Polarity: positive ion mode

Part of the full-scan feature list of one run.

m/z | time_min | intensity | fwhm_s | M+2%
582.595 | 16.08 | 8.9e1 | 36 | -
568.582 | 16.13 | 9.2e1 | 30 | -
618.606 | 16.13 | 8.8e1 | 4 | -
336.328 | 16.19 | 3.1e2 | 4 | -
550.534 | 16.19 | 8.7e1 | 10 | -
620.613 | 16.21 | 8.7e1 | 36 | -
564.548 | 16.24 | 1.0e2 | 10 | -
580.585 | 16.24 | 1.2e2 | 38 | -
633.152 | 16.28 | 2.0e2 | 4 | -
592.581 | 16.29 | 9.8e1 | 42 | -
552.551 | 16.29 | 9.4e1 | 17 | -
606.604 | 16.29 | 9.0e1 | 4 | -
576.551 | 16.31 | 8.8e1 | 23 | -
144.984 | 16.32 | 1.0e2 | 54 | -
606.596 | 16.37 | 1.1e2 | 19 | -
592.588 | 16.38 | 9.6e1 | 5 | -
580.578 | 16.40 | 9.5e1 | 5 | -
578.566 | 16.41 | 9.7e1 | 34 | -
566.569 | 16.47 | 9.8e1 | 11 | -
594.598 | 16.48 | 9.4e1 | 21 | -
101.071 | 16.49 | 1.3e2 | 68 | -
144.981 | 16.57 | 8.8e1 | 5 | -
638.220 | 16.63 | 1.3e2 | 9 | -
631.116 | 16.63 | 9.2e1 | 5 | 57
639.219 | 16.64 | 1.1e2 | 8 | -
610.184 | 16.65 | 2.1e3 | 8 | 47
624.201 | 16.65 | 9.4e2 | 9 | 48
615.146 | 16.65 | 5.2e2 | 9 | 46
628.205 | 16.65 | 9.0e1 | 5 | -
413.264 | 16.68 | 1.4e3 | 4 | -
391.287 | 16.68 | 2.9e2 | 4 | -
803.547 | 16.68 | 2.7e2 | 3 | -
149.024 | 16.68 | 8.6e1 | 3 | -
393.299 | 16.71 | 3.9e2 | 4 | -
394.308 | 16.71 | 1.0e2 | 3 | -
226.952 | 16.73 | 1.3e2 | 6 | -
594.593 | 16.82 | 9.6e1 | 8 | -
592.589 | 16.85 | 8.9e1 | 8 | -
608.612 | 16.86 | 9.0e1 | 31 | -
606.606 | 16.86 | 8.6e1 | 12 | -
541.123 | 16.89 | 1.8e2 | 5 | -
393.300 | 16.90 | 2.3e2 | 5 | -
536.167 | 16.90 | 3.4e2 | 5 | 38
620.613 | 16.91 | 8.5e1 | 18 | -
338.328 | 17.01 | 2.1e3 | 3 | -
339.342 | 17.01 | 9.4e2 | 4 | -
321.319 | 17.01 | 1.0e2 | 4 | -
250.178 | 17.02 | 1.5e2 | 3 | -
538.529 | 17.03 | 8.6e1 | 22 | -
959.572 | 17.04 | 1.4e3 | 7 | 21
933.521 | 17.04 | 1.7e2 | 9 | 19
1027.566 | 17.04 | 1.6e2 | 6 | 25
954.619 | 17.04 | 9.3e1 | 7 | -
1027.556 | 17.05 | 1.6e2 | 8 | 25
853.457 | 17.05 | 9.4e1 | 9 | -
608.618 | 17.06 | 1.0e2 | 5 | -
620.607 | 17.06 | 1.0e2 | 7 | -
648.647 | 17.06 | 8.8e1 | 21 | -
893.487 | 17.07 | 1.2e2 | 7 | -
576.546 | 17.07 | 8.5e1 | 12 | -
552.551 | 17.08 | 9.5e1 | 14 | -
582.593 | 17.09 | 9.4e1 | 43 | -
596.608 | 17.10 | 9.7e1 | 16 | -
580.581 | 17.11 | 1.2e2 | 29 | -
592.584 | 17.11 | 1.1e2 | 16 | -
578.564 | 17.11 | 1.1e2 | 16 | -
594.597 | 17.12 | 1.2e2 | 49 | -
604.581 | 17.12 | 1.1e2 | 15 | -
634.628 | 17.12 | 9.7e1 | 11 | -
566.560 | 17.12 | 9.9e1 | 6 | -
552.543 | 17.13 | 9.8e1 | 4 | -
538.534 | 17.14 | 9.1e1 | 27 | -
632.610 | 17.15 | 9.5e1 | 29 | -
550.534 | 17.17 | 9.2e1 | 56 | -
590.564 | 17.18 | 8.8e1 | 25 | -
562.536 | 17.18 | 8.5e1 | 48 | -
606.595 | 17.19 | 1.2e2 | 28 | -
622.626 | 17.19 | 1.0e2 | 38 | -
552.550 | 17.21 | 1.1e2 | 25 | -
580.585 | 17.22 | 1.1e2 | 6 | -
620.614 | 17.22 | 1.1e2 | 9 | -
226.954 | 17.23 | 1.8e2 | 53 | -
421.332 | 17.23 | 2.1e2 | 12 | -
742.495 | 17.23 | 9.7e1 | 5 | 20
763.520 | 17.24 | 2.8e2 | 7 | -
764.533 | 17.24 | 2.2e2 | 7 | 11
708.513 | 17.24 | 2.2e2 | 7 | 18
608.618 | 17.24 | 1.1e2 | 5 | -
618.597 | 17.24 | 1.1e2 | 18 | -
685.435 | 17.25 | 1.0e3 | 6 | 14
694.497 | 17.25 | 2.8e2 | 6 | -
663.458 | 17.25 | 2.2e2 | 7 | -
750.523 | 17.25 | 1.2e2 | 6 | -
742.503 | 17.25 | 1.1e2 | 7 | -
578.564 | 17.27 | 1.1e2 | 4 | -
566.568 | 17.31 | 1.1e2 | 52 | -
604.580 | 17.32 | 9.6e1 | 19 | -
618.604 | 17.33 | 9.4e1 | 3 | -
698.221 | 17.36 | 3.7e2 | 8 | 56
684.205 | 17.36 | 3.6e2 | 8 | 56
576.554 | 17.36 | 8.7e1 | 13 | -
568.573 | 17.37 | 9.4e1 | 16 | -
689.166 | 17.38 | 1.4e2 | 5 | 52
634.622 | 17.38 | 9.5e1 | 6 | -
596.608 | 17.39 | 9.1e1 | 14 | -
430.917 | 17.40 | 1.2e2 | 36 | -
620.615 | 17.42 | 1.1e2 | 29 | -
813.493 | 17.46 | 2.3e2 | 3 | -
797.513 | 17.47 | 8.5e3 | 3 | 14
771.467 | 17.47 | 7.4e2 | 3 | -
792.562 | 17.47 | 6.9e2 | 3 | 16
865.506 | 17.47 | 6.6e2 | 3 | 18
731.434 | 17.47 | 5.4e2 | 3 | -
691.404 | 17.47 | 4.0e2 | 3 | -
753.408 | 17.47 | 1.9e2 | 3 | -
1573.052 | 17.47 | 1.4e2 | 2 | -
613.488 | 17.47 | 1.3e2 | 2 | -
1001.474 | 17.47 | 1.2e2 | 3 | -
933.490 | 17.48 | 8.7e1 | 4 | -
592.581 | 17.50 | 1.2e2 | 23 | -
580.576 | 17.50 | 9.1e1 | 9 | -
566.561 | 17.51 | 9.8e1 | 4 | -
632.609 | 17.52 | 9.2e1 | 18 | -
590.572 | 17.52 | 8.5e1 | 7 | -
618.594 | 17.53 | 1.1e2 | 8 | -
564.551 | 17.53 | 9.9e1 | 18 | -
594.593 | 17.53 | 9.7e1 | 6 | -
566.569 | 17.54 | 9.1e1 | 6 | -
610.617 | 17.56 | 8.8e1 | 5 | -
906.829 | 17.63 | 1.0e2 | 9 | -
430.917 | 17.64 | 2.4e2 | 12 | -
770.852 | 17.64 | 1.5e2 | 3 | -
498.902 | 17.64 | 1.3e2 | 11 | -
838.839 | 17.64 | 1.3e2 | 9 | -
974.815 | 17.64 | 9.3e1 | 8 | -
702.869 | 17.65 | 1.7e2 | 9 | -
566.890 | 17.65 | 1.6e2 | 8 | -
362.930 | 17.65 | 1.4e2 | 15 | -
634.879 | 17.66 | 1.4e2 | 10 | -
226.953 | 17.66 | 3.3e2 | 17 | -
552.551 | 17.69 | 8.6e1 | 9 | -
608.609 | 17.70 | 1.0e2 | 10 | -
592.586 | 17.73 | 9.8e1 | 6 | -
580.582 | 17.75 | 1.0e2 | 14 | -
594.602 | 17.75 | 9.6e1 | 5 | -
594.593 | 17.76 | 1.1e2 | 8 | -
564.547 | 17.76 | 9.7e1 | 16 | -
634.629 | 17.76 | 9.4e1 | 22 | -
566.561 | 17.76 | 9.2e1 | 8 | -
618.600 | 17.77 | 8.5e1 | 11 | -
566.568 | 17.77 | 9.8e1 | 6 | -
606.597 | 17.77 | 9.6e1 | 13 | -
552.544 | 17.77 | 8.5e1 | 3 | -
144.981 | 17.79 | 3.4e2 | 15 | -
146.982 | 17.79 | 1.9e2 | 15 | -
103.956 | 17.79 | 1.1e2 | 10 | -
486.823 | 17.80 | 4.3e2 | 3 | -
143.960 | 17.81 | 4.9e2 | 2 | -
139.987 | 17.81 | 4.6e2 | 2 | -
453.786 | 17.81 | 3.9e2 | 2 | -
140.994 | 17.81 | 3.5e2 | 2 | -
494.811 | 17.81 | 2.9e2 | 2 | -
102.032 | 17.81 | 2.1e2 | 2 | -
142.989 | 17.81 | 1.5e2 | 3 | -
445.795 | 17.81 | 1.4e2 | 2 | -
112.517 | 17.81 | 1.3e2 | 2 | -
100.013 | 17.81 | 9.0e1 | 3 | -
100.508 | 17.82 | 3.5e2 | 2 | -
149.954 | 17.82 | 3.1e2 | 2 | -
449.791 | 17.82 | 2.0e2 | 3 | -
303.883 | 17.82 | 2.0e2 | 3 | -
115.968 | 17.82 | 1.3e2 | 4 | -
308.891 | 17.82 | 1.2e2 | 2 | -
302.896 | 17.82 | 1.2e2 | 2 | -
421.799 | 17.82 | 1.2e2 | 3 | -
111.017 | 17.83 | 5.5e2 | 4 | -
182.968 | 17.83 | 3.2e2 | 3 | -
112.016 | 17.83 | 2.6e2 | 3 | -
299.891 | 17.83 | 2.1e2 | 5 | -
223.990 | 17.83 | 1.7e2 | 4 | -
462.822 | 17.83 | 8.8e1 | 2 | -
128.952 | 17.84 | 2.3e2 | 14 | -
270.889 | 17.84 | 1.0e2 | 5 | -
110.018 | 17.85 | 2.1e2 | 16 | -
241.886 | 17.88 | 2.5e2 | 8 | -
131.931 | 17.88 | 1.9e2 | 3 | -
158.959 | 17.90 | 5.6e2 | 14 | -
199.979 | 17.90 | 2.3e2 | 3 | -
275.890 | 17.90 | 1.7e2 | 4 | -
258.885 | 17.92 | 1.8e2 | 4 | -
111.980 | 17.92 | 1.2e2 | 9 | -
141.957 | 17.93 | 5.9e2 | 52 | -
113.961 | 17.93 | 5.8e2 | 30 | -
154.990 | 17.94 | 1.8e2 | 14 | -
130.967 | 17.95 | 2.6e2 | 21 | -
234.949 | 18.00 | 1.4e2 | 10 | 24
193.921 | 18.02 | 1.2e2 | 7 | -
258.886 | 18.06 | 1.1e2 | 26 | -
111.972 | 18.06 | 9.3e1 | 3 | -
246.866 | 18.16 | 9.6e1 | 18 | -
